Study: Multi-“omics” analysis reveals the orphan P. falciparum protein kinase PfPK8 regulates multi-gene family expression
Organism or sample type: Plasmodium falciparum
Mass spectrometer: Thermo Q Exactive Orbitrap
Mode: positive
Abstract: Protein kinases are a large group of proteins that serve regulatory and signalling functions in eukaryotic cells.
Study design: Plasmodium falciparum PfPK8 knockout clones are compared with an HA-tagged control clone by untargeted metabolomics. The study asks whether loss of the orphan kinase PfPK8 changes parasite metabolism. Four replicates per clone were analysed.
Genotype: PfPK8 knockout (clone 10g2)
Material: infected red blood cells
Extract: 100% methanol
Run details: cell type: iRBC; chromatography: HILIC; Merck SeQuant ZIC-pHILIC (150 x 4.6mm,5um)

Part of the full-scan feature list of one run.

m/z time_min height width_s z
747.516 3.61 2.0e6 14 -
792.574 3.62 2.9e7 18 1
790.558 3.62 2.5e7 18 1
816.573 3.62 3.8e6 15 1
749.532 3.62 3.7e6 16 1
775.547 3.62 3.0e6 17 -
840.574 3.62 2.2e6 17 1
771.517 3.62 1.5e6 14 -
764.543 3.64 1.6e7 16 1
767.562 3.64 1.3e7 17 -
814.558 3.64 7.6e6 17 1
601.517 3.64 4.5e6 18 1
575.502 3.64 4.0e6 18 -
776.547 3.64 2.6e6 18 -
599.502 3.64 2.5e6 17 -
778.560 3.64 2.4e6 18 1
773.532 3.64 2.2e6 15 -
780.575 3.64 2.0e6 17 -
573.486 3.64 2.0e6 16 -
88.064 3.64 1.6e6 17 -
842.589 3.64 1.6e6 17 1
87.840 3.64 1.4e6 18 -
766.559 3.68 2.8e7 17 -
603.533 3.68 7.2e6 18 1
738.528 3.68 2.4e6 14 1
576.506 3.68 1.6e6 18 -
752.544 3.68 1.6e6 17 -
85.173 3.68 1.6e6 17 -
762.528 3.70 8.9e6 17 1
577.518 3.70 8.8e6 18 1
788.543 3.72 1.7e7 17 1
836.543 3.73 3.2e6 17 1
774.533 3.73 1.4e6 18 -
812.543 3.75 8.7e6 16 1
786.528 3.75 7.6e6 18 1
838.557 3.75 3.1e6 17 1
795.591 3.75 3.1e6 21 1
784.512 3.75 2.1e6 15 1
777.556 3.75 1.4e6 20 -
810.527 3.76 3.3e6 15 1
878.574 3.76 1.8e6 14 1
605.547 3.81 2.8e6 21 1
880.590 3.81 2.3e6 15 1
760.513 3.81 1.7e6 14 -
684.556 3.81 1.5e6 14 -
776.238 3.81 1.4e6 12 1
636.556 3.82 2.1e7 12 1
686.182 3.82 1.4e7 13 1
760.201 3.82 1.0e7 12 1
613.163 3.82 7.7e6 14 -
660.556 3.82 7.7e6 12 1
834.220 3.82 6.3e6 13 1
632.525 3.82 5.1e6 13 1
908.239 3.82 4.4e6 14 1
658.540 3.82 4.1e6 10 1
584.525 3.82 3.3e6 13 1
882.605 3.82 2.3e6 17 1
983.260 3.82 2.3e6 11 1
552.197 3.82 2.0e6 13 1
702.218 3.82 1.6e6 12 -
700.237 3.82 1.6e6 13 1
638.571 3.84 2.4e7 13 1
612.556 3.84 2.3e7 14 1
634.540 3.84 1.5e7 13 1
640.586 3.84 9.4e6 14 1
536.165 3.84 7.3e6 13 1
614.162 3.84 5.6e6 12 1
662.571 3.84 4.2e6 13 1
686.571 3.84 3.3e6 12 1
626.572 3.84 2.3e6 13 1
670.468 3.84 2.2e6 12 1
626.217 3.84 2.1e6 14 1
698.498 3.84 2.0e6 12 1
598.540 3.84 1.9e6 12 1
688.585 3.84 1.7e6 11 1
313.273 3.84 1.7e6 15 1
854.575 3.84 1.4e6 15 1
610.540 3.85 1.2e7 14 1
608.525 3.85 5.4e6 13 1
339.288 3.85 3.2e6 12 1
610.184 3.85 3.0e6 13 1
624.556 3.85 2.0e6 12 1
612.163 3.87 1.3e7 13 -
539.143 3.87 3.7e6 14 -
540.142 3.88 2.5e6 15 1
982.261 3.88 2.4e6 18 -
1058.279 3.88 1.4e6 15 -
1056.281 3.91 1.5e6 16 -
832.585 3.93 2.3e6 12 1
1057.280 3.93 1.7e6 16 -
808.584 3.94 2.5e7 21 1
806.568 3.94 9.1e6 19 1
538.141 3.94 7.5e6 15 -
464.126 3.94 3.8e6 12 1
837.619 3.94 3.3e6 20 -
767.542 3.94 2.3e6 15 -
447.099 3.94 1.6e6 14 1
371.101 3.96 1.4e6 14 -
834.600 3.98 5.4e6 19 1
740.521 3.99 3.9e6 19 1
